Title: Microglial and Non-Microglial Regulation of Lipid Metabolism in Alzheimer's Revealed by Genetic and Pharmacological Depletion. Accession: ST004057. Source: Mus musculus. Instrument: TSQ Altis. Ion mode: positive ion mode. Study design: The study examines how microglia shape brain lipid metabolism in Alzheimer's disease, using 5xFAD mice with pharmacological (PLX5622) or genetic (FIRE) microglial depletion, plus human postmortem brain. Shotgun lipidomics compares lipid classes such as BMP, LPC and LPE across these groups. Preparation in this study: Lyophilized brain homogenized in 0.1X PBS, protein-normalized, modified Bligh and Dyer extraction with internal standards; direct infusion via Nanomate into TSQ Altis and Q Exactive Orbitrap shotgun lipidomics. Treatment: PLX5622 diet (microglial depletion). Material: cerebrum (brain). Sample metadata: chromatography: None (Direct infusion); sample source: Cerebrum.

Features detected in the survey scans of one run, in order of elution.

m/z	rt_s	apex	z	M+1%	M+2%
728.3	40	3.3e5	-	-	-
977.4	40	2.3e5	-	-	-
983.4	40	2.2e5	-	-	-
880.6	41	2.6e5	-	-	-
626.1	41	1.5e5	-	-	-
707.1	42	3.1e5	-	-	-
866.0	42	2.4e5	-	-	-
996.4	42	2.3e5	-	-	-
715.8	42	1.9e5	-	-	-
664.0	42	1.8e5	-	-	-
981.7	42	1.8e5	-	-	-
634.5	42	1.7e5	-	-	-
639.6	42	1.7e5	-	-	-
897.3	42	3.7e5	-	-	-
936.7	42	2.4e5	-	-	-
959.6	42	2.3e5	-	-	-
916.8	42	2.3e5	-	-	-
873.9	42	2.1e5	-	-	-
887.9	42	2.0e5	-	-	-
963.3	42	2.0e5	-	-	-
619.1	42	2.0e5	-	-	-
940.0	42	1.9e5	-	-	-
691.1	43	3.9e5	-	-	-
962.4	43	2.1e5	-	-	-
991.2	43	1.8e5	-	-	-
974.3	44	2.5e5	1	92	-
926.4	44	2.4e5	-	-	-
882.7	44	2.4e5	-	-	-
603.9	44	2.2e5	-	-	-
979.4	44	2.2e5	-	-	-
647.2	44	2.0e5	-	-	-
657.1	44	1.9e5	-	-	-
978.4	44	1.8e5	-	-	-
636.2	44	1.4e5	-	-	-
980.9	45	2.4e5	-	-	-
979.7	45	2.1e5	-	-	-
948.5	45	2.1e5	-	-	-
923.1	45	2.1e5	-	-	-
685.0	45	1.4e5	-	-	-
608.5	45	1.0e5	-	-	-
